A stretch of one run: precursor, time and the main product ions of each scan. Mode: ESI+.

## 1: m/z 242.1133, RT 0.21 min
mz	intensity
114.0663	168
138.9931	217
157.0041	301
161.0520	1000
162.0529	373
163.0493	591
179.0626	527
180.0638	186
181.0152	493
181.0599	423
182.0158	141
190.9888	231
199.0260	593
200.0264	196
218.9838	725
219.9850	151
224.1047	145
242.1140	492

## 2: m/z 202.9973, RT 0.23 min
mz	intensity
82.0138	79
84.0808	266
100.0243	579
101.0251	36
115.0865	25
118.0348	243
130.0862	172
138.9637	24
140.1068	27
156.9748	432
161.9801	26
174.9854	328
179.9924	1000
180.9936	62
184.9696	158
197.9919	296
198.0027	278
198.9926	26

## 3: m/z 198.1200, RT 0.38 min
mz	intensity
70.0654	43
85.0649	39
110.0714	30
112.0758	40
114.0662	1000
115.0696	18
135.0914	18
136.0755	18
138.0659	39
151.0866	31
152.0700	23
152.0815	57
156.0646	65
163.0866	27
171.0878	192
180.1009	65
181.0963	27
181.1332	18

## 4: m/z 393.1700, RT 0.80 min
mz	intensity
114.0662	20
118.0650	16
132.0807	14
144.0807	30
146.0601	194
149.0234	16
159.0918	28
165.0913	20
183.1017	10
188.0707	1000
189.0739	61
199.0595	12
205.0973	259
206.1010	17
248.9742	19
290.9958	19

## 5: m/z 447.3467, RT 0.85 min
mz	intensity
60.0813	42
72.0812	39
85.0285	375
114.0663	169
129.1019	42
133.0651	55
146.0605	265
151.0754	164
188.0706	1000
189.0734	69
193.0857	49
205.0965	296
211.0582	185
212.0615	48
227.0782	243
245.0340	179
261.0040	43
277.0590	43

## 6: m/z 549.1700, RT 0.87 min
mz	intensity
118.0649	13
132.0809	14
144.0810	27
146.0600	205
159.0913	28
188.0706	1000
189.0741	57
205.0972	264
206.1005	11

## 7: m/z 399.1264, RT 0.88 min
mz	intensity
100.0756	280
114.0662	272
115.0695	14
129.0659	12
130.0499	21
146.0602	15
147.0768	14
156.1021	13
169.1336	157
188.0706	73
205.0965	13
211.0577	1000
212.0613	51
223.0947	29
269.1489	11
285.1433	14
295.0963	27
339.0874	19

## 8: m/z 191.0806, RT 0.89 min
mz	intensity
61.0400	125
69.0338	83
75.0265	104
109.0648	76
111.0440	172
112.0473	331
127.0753	112
128.1069	197
129.0545	491
130.0580	1000
131.0592	180
136.0473	148
137.0596	197
146.0601	97
148.0664	131
155.0701	71
173.0812	141
191.0823	73

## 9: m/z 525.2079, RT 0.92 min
mz	intensity
118.0650	12
132.0805	10
144.0811	23
146.0600	186
148.0606	21
159.0917	29
188.0706	1000
189.0740	64
205.0972	297
206.1003	19

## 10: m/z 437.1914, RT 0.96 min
mz	intensity
61.0401	73
114.0662	91
119.0854	43
137.0962	39
144.0808	32
146.0601	144
160.0427	16
165.0907	110
183.1018	45
188.0706	1000
189.0740	75
205.0647	34
205.0971	312
206.1007	25
207.1014	25
211.0577	36
225.1112	63
249.1576	54

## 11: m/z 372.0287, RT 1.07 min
mz	intensity
114.0662	214
135.0076	52
177.1015	117
180.0336	50
180.0653	199
195.1126	512
196.0969	65
196.1161	106
198.0567	158
206.0123	203
224.0230	1000
230.0238	196
242.0330	174
248.0340	353
266.0444	369
287.9838	102
311.9957	77
330.0063	293

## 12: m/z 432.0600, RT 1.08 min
mz	intensity
98.9866	50
114.0662	55
127.0390	321
129.0545	241
206.0128	282
221.0812	38
224.0230	1000
230.0237	257
242.0331	234
248.0341	506
255.0847	41
256.1898	42
266.0444	562
284.0554	51
287.9844	157
311.9958	267
330.0062	989
348.0217	62

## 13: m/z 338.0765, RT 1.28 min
mz	intensity
85.0649	176
105.0334	41
114.0662	61
120.0114	62
127.0753	256
145.0859	202
192.0330	211
210.0437	657
218.0115	42
224.0243	86
228.0544	122
236.0229	617
252.0657	75
254.0333	1000
255.0357	47
272.0443	60
278.0442	407
296.0547	325

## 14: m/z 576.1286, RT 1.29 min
mz	intensity
192.0331	283
210.0438	1000
211.0473	40
218.0112	36
228.0543	170
236.0230	556
254.0334	941
255.0369	41
272.0438	55
327.1013	296
328.1045	26
345.1124	53
353.0809	72
371.0915	31
397.0707	718
398.0743	71
415.0810	292
416.0851	30

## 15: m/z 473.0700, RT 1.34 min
mz	intensity
105.0337	138
118.0651	540
150.9841	43
182.9739	42
208.0055	532
225.0320	181
226.0157	110
250.0269	115
251.0100	45
268.0430	82
310.0396	58
325.0630	1000
326.0662	87
327.0428	53
328.0491	133
341.0575	69
343.0739	204
413.0438	55

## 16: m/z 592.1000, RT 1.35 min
mz	intensity
105.0335	202
118.0650	547
177.0544	49
190.0504	59
197.1288	49
208.0048	256
219.0214	61
254.0322	56
285.0431	45
310.0371	212
325.0633	1000
326.0614	91
328.0506	471
329.0515	135
340.0506	165
341.0562	137
343.0743	178
413.0432	71

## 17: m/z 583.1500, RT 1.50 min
mz	intensity
130.0499	151
157.9900	111
175.0161	58
208.0055	169
232.0418	141
234.0212	1000
235.0250	67
243.0428	66
273.0299	117
274.0394	447
275.0468	545
293.0578	703
294.0614	76
307.0370	463
319.0377	323
360.1006	60
361.0853	74
411.1014	80

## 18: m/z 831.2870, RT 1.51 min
mz	intensity
116.0017	34
142.0175	60
160.0280	99
192.0328	73
206.0488	86
210.0437	33
227.0704	33
259.0750	1000
260.0550	54
260.0833	41
277.0855	730
278.0936	32
344.1285	161
345.1085	29
479.1973	46
523.1873	41
567.1767	176
568.1752	32

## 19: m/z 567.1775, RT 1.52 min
mz	intensity
97.9913	42
116.0018	77
134.0123	71
142.0175	75
160.0282	147
192.0331	109
206.0486	131
210.0438	43
218.0488	40
259.0750	1000
260.0556	62
260.0842	40
277.0854	730
278.0944	39
303.0689	148
344.1282	178
395.1277	50
567.1761	48

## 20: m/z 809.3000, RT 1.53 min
mz	intensity
97.9910	55
130.0499	152
142.0174	67
160.0282	69
206.0491	64
227.0703	77
237.0908	196
255.1011	620
259.0750	1000
273.1115	165
277.0857	970
322.1429	187
323.1264	52
344.1285	204
545.1957	337
567.1733	72
692.3791	50
799.1325	52

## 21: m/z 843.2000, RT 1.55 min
mz	intensity
116.0019	39
130.0492	28
134.0123	26
188.0380	30
206.0479	153
224.0601	25
259.0750	1000
260.0590	104
260.9662	24
271.0471	27
277.0854	695
278.0900	42
287.0992	25
295.0979	28
321.0741	271
339.0856	94
499.1385	206
579.0956	122

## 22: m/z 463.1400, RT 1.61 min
mz	intensity
97.9910	85
116.0018	201
130.0498	71
134.0124	117
188.0384	66
206.0489	279
217.0384	50
218.0483	79
224.0591	106
236.0589	28
259.0751	1000
260.0565	151
260.0819	26
277.0855	687
278.0910	23
321.0750	184
419.1466	100
463.1390	186

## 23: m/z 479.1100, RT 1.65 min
mz	intensity
107.0491	231
130.0498	51
149.0599	68
175.0786	278
208.0058	141
232.0420	180
234.0210	1000
235.0244	56
273.0310	265
274.0395	872
275.0457	585
285.1250	41
291.0437	54
293.0577	613
302.0492	49
307.0367	626
309.0818	45
319.0382	604

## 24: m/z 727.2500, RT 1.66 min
mz	intensity
130.0502	41
142.0172	36
160.0284	66
192.0326	57
206.0485	40
224.0600	47
259.0751	1000
261.7794	38
277.0851	783
278.0901	40
327.0992	39
344.1287	169
383.9621	35
479.1984	41
526.0377	36
567.1757	226
583.8567	39

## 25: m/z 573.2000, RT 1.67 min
mz	intensity
53.9911	13
83.9746	16
84.0444	28
91.0540	22
121.8725	19
130.0498	209
136.0754	32
147.0768	21
173.0300	39
175.0777	35
265.0919	265
265.1169	27
287.1017	35
307.0872	69
309.0814	1000
309.1400	110
310.0845	107
512.1001	23

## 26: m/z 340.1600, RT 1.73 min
mz	intensity
55.0548	42
83.0856	291
97.9915	60
111.0804	232
114.0662	61
116.0018	101
129.0910	1000
130.0945	58
134.0123	92
141.0178	60
147.1016	158
160.0280	46
188.0593	56
214.0748	52
237.0910	160
255.1014	450
273.1116	109
299.0898	54

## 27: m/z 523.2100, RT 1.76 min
mz	intensity
97.9911	76
116.0019	112
130.0498	68
134.0129	87
160.0282	160
170.0488	81
175.0788	77
188.0592	107
214.0751	71
227.0707	147
237.0907	329
255.1012	1000
265.1160	255
273.1129	191
322.1437	344
323.1274	78
340.1544	72
523.2062	96

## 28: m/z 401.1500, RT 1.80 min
mz	intensity
70.0654	161
97.9914	85
114.0663	188
116.0019	138
134.0124	89
149.0596	76
175.0788	104
188.0591	107
209.0813	112
214.0746	84
225.1102	103
229.1548	122
237.0910	434
255.1015	1000
273.1118	257
297.1225	138
299.0914	217
341.1162	176

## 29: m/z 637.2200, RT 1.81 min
mz	intensity
98.9512	39
130.0495	49
192.9889	44
199.0211	55
219.0633	342
245.0108	49
248.0899	62
265.1154	1000
266.1180	87
367.0166	43
395.0956	570
442.3508	49
447.8170	46
473.7491	52

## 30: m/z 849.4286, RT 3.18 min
mz	intensity
84.0355	58
91.1008	54
111.0273	59
116.0025	75
265.1227	520
283.1326	1000
301.1436	85
333.1482	64
350.1747	246
351.8257	57
535.2812	99
579.2695	495
777.0806	66

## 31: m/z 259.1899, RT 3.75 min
mz	intensity
67.0545	410
71.0857	737
81.0700	510
85.1012	761
93.0698	615
94.0287	438
95.0855	719
99.0804	778
107.0855	526
109.1011	403
113.0960	860
120.0807	692
121.1011	755
139.1116	1000
163.1482	409
181.1222	440
205.1588	654
223.1692	673

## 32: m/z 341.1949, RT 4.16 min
mz	intensity
81.0700	675
93.0699	662
95.0855	685
105.0699	439
107.0856	554
109.1011	460
119.0854	606
121.1011	510
131.0857	509
133.1012	608
135.1168	414
145.1012	514
259.1693	457
269.1532	440
277.1794	408
287.1641	906
305.1747	991
341.1932	1000

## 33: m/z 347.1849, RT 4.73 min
mz	intensity
81.0700	425
93.0700	333
95.0854	751
105.0696	302
107.0855	369
119.0857	433
121.1011	340
123.0803	477
133.1010	371
135.0804	321
145.1012	315
165.0912	406
169.0861	325
171.1172	392
223.1483	369
283.1685	700
301.1797	359
347.1829	1000

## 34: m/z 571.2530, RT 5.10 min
mz	intensity
61.0401	41
98.9754	73
114.0659	119
116.9857	54
124.8896	32
134.9963	45
190.9866	146
317.1782	819
318.1817	154
327.1932	37
335.1890	1000
335.2271	41
336.1924	48
353.2009	57
391.1787	41
418.8968	31
442.1908	30
511.2202	144

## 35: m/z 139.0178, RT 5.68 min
mz	intensity
56.9652	1000
61.0400	172
72.9373	92
89.9636	49
96.0085	57
97.9914	61
98.9841	57
108.0148	78
111.0553	46
111.9683	79
113.9636	513
116.0018	51
116.9719	163
121.0396	228
122.0600	84
131.9742	377
132.9693	95
135.0076	64

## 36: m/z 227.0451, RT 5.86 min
mz	intensity
84.9597	435
86.0965	48
98.9865	126
100.1120	41
101.9862	56
102.9702	108
114.0661	98
116.9970	136
117.9799	65
119.9967	50
120.9807	48
135.0076	156
144.9919	302
161.9694	71
162.0072	46
163.0026	1000
181.0131	138
186.0176	69

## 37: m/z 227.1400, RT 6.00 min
mz	intensity
84.9597	395
86.0965	38
98.9865	114
100.1119	31
101.9861	73
102.9701	99
114.0663	68
116.9971	151
119.9753	44
119.9967	60
120.9807	52
135.0076	143
144.9920	303
163.0026	1000
163.9648	71
181.0132	131
186.0184	48
227.1397	59

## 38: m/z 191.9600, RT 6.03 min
mz	intensity
90.9033	41
107.9298	36
108.9139	44
117.0692	26
128.0192	32
132.9254	31
132.9697	65
141.0252	58
145.1012	45
146.0599	187
150.9356	399
150.9800	34
151.0503	34
168.9462	1000
169.0197	44
174.1127	34
186.9564	55
191.9626	65

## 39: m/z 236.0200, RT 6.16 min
mz	intensity
74.9312	61
83.0218	225
98.9865	459
111.0441	142
116.9970	558
134.9631	124
135.0076	553
152.9335	192
152.9738	978
159.0189	435
170.9442	552
170.9844	707
172.9427	124
172.9778	109
177.0295	1000
194.9956	236
195.0399	60
213.0071	106

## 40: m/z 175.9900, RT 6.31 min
mz	intensity
74.9312	97
84.9599	30
92.8999	29
98.9865	92
116.0708	22
116.9973	152
130.0651	1000
130.1226	29
131.0685	23
133.9284	57
135.0075	177
135.0552	50
135.9262	26
151.9394	187
152.9739	76
153.9366	108
170.9841	29
171.9474	24

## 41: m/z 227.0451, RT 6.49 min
mz	intensity
84.9598	390
98.9866	90
101.9861	51
102.9701	91
114.0661	74
114.9561	48
116.9972	133
117.9797	103
119.9752	46
120.9806	52
135.0077	126
144.9919	291
161.9695	131
162.0070	51
163.0026	1000
163.9648	56
181.0131	124
186.0187	56

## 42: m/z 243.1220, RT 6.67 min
mz	intensity
81.0700	22
83.0216	97
114.0662	126
116.9747	300
130.0500	42
131.9732	30
132.9694	729
134.9850	125
150.9800	319
160.9645	720
173.9723	72
177.9790	34
178.9750	1000
179.1057	29
191.9831	146
201.9913	88
219.9775	26
224.1025	91

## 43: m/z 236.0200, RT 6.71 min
mz	intensity
83.0219	216
98.9865	413
116.9971	531
134.9630	106
135.0075	495
152.9342	126
152.9739	836
159.0189	503
170.9448	496
170.9843	576
172.9433	192
172.9775	129
177.0295	1000
188.9570	60
194.9946	176
195.0395	103
213.0063	117
213.9416	56

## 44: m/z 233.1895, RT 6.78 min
mz	intensity
57.0704	15
73.0286	21
76.9356	16
80.9482	20
83.0217	226
132.9695	22
150.9355	374
156.8898	16
168.9462	1000
169.9463	27
186.9568	19
191.9619	113
198.1526	16
214.1443	19
233.1901	316

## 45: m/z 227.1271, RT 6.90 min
mz	intensity
84.9597	440
98.9864	110
101.9862	74
102.9701	111
114.0662	99
116.9518	62
116.9716	65
116.9970	160
117.9796	151
119.9751	143
119.9966	58
120.9805	57
135.0076	146
144.9920	291
161.9696	132
163.0026	1000
163.9650	145
181.0132	134

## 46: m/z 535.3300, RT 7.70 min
mz	intensity
57.0704	74
75.0425	52
93.9488	53
132.1496	49
251.0465	418
307.1088	588
321.0756	77
324.2731	62
363.1723	1000
364.1736	83
419.2334	405
475.2954	79

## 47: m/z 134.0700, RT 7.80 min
mz	intensity
69.0338	33
79.0094	44
89.0020	214
90.0008	1000
91.0006	277
97.0284	35
98.0073	155
99.0060	772
100.0059	237
101.0111	97
102.0106	45
108.0113	66
113.0168	51
117.9594	76
119.9573	296
120.9655	49
121.9567	87
134.0712	156

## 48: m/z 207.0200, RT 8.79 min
mz	intensity
80.9480	21
81.0336	19
83.0605	26
115.9641	1000
124.0868	89
131.0492	20
133.9747	439
138.9803	27
147.0805	20
148.0871	109
149.0705	100
156.9908	91
165.1139	198
165.9912	73
166.0976	84
167.0570	89
184.0014	176
190.0963	49

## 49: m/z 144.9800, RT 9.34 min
mz	intensity
62.9294	167
80.9395	10
98.0964	24
103.9555	102
121.9662	1000
122.9698	11
144.9822	62

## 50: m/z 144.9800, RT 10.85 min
mz	intensity
62.9294	177
98.0964	18
103.9555	107
121.9662	1000
122.9699	10
144.9822	72

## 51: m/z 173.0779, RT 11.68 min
mz	intensity
72.9386	48
86.0965	55
91.0291	89
132.0555	121
173.0787	1000

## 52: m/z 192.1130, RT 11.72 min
mz	intensity
68.0498	76
109.0760	210
120.0807	185
124.0871	75
133.0760	162
146.0965	409
149.0821	186
149.1069	78
150.0777	77
150.1023	485
151.0615	72
151.0864	267
151.0978	225
152.0816	78
174.1022	76
175.0862	163
176.0821	73
192.1116	1000

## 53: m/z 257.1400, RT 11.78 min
mz	intensity
59.9969	19
80.9479	1000
88.8697	23
90.9767	354
109.0763	35
120.9876	49
124.0869	27
133.0768	24
148.0849	25
178.8829	25
198.1034	28
199.0966	31
215.0924	28
239.1290	26
240.1268	26
241.0230	26
257.1406	234

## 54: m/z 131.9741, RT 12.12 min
mz	intensity
56.9652	117
61.0400	91
68.0077	191
72.9373	291
77.0129	513
86.0181	113
87.0041	293
88.0042	1000
89.0019	472
90.9476	105
97.0095	416
98.0071	204
99.0129	45
113.9636	315
114.9654	46
115.9639	245
117.9594	103
131.9741	154

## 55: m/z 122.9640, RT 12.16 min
mz	intensity
56.9652	323
61.0401	19
70.0128	147
79.0180	1000
85.0180	11
88.0232	545
97.0285	17

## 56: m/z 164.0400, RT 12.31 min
mz	intensity
61.0401	68
84.9598	511
98.9866	70
102.9703	127
113.9636	86
116.9664	91
116.9972	99
118.9674	100
119.9752	114
120.9810	58
131.9740	63
135.0076	176
136.0757	59
139.0295	76
139.9820	139
140.9721	81
141.0250	1000
164.0413	338

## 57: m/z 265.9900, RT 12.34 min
mz	intensity
84.9598	83
90.9478	199
90.9715	70
124.9770	81
130.0499	129
134.9613	147
144.9918	125
148.9883	125
149.9725	156
159.9567	63
163.0026	485
177.9671	1000
191.9937	159
194.9940	141
195.9776	330
205.9614	99
210.0046	455
220.9738	85

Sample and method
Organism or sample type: Homo sapiens
Mass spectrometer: Q Exactive
Preparation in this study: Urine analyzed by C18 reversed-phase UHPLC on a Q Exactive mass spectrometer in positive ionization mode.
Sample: clinical group: type 1 diabetes; method: C18 RP-UHPLC positive mode, Q Exactive; material: urine
Dataset: SEED Grants - - Urine
Accession: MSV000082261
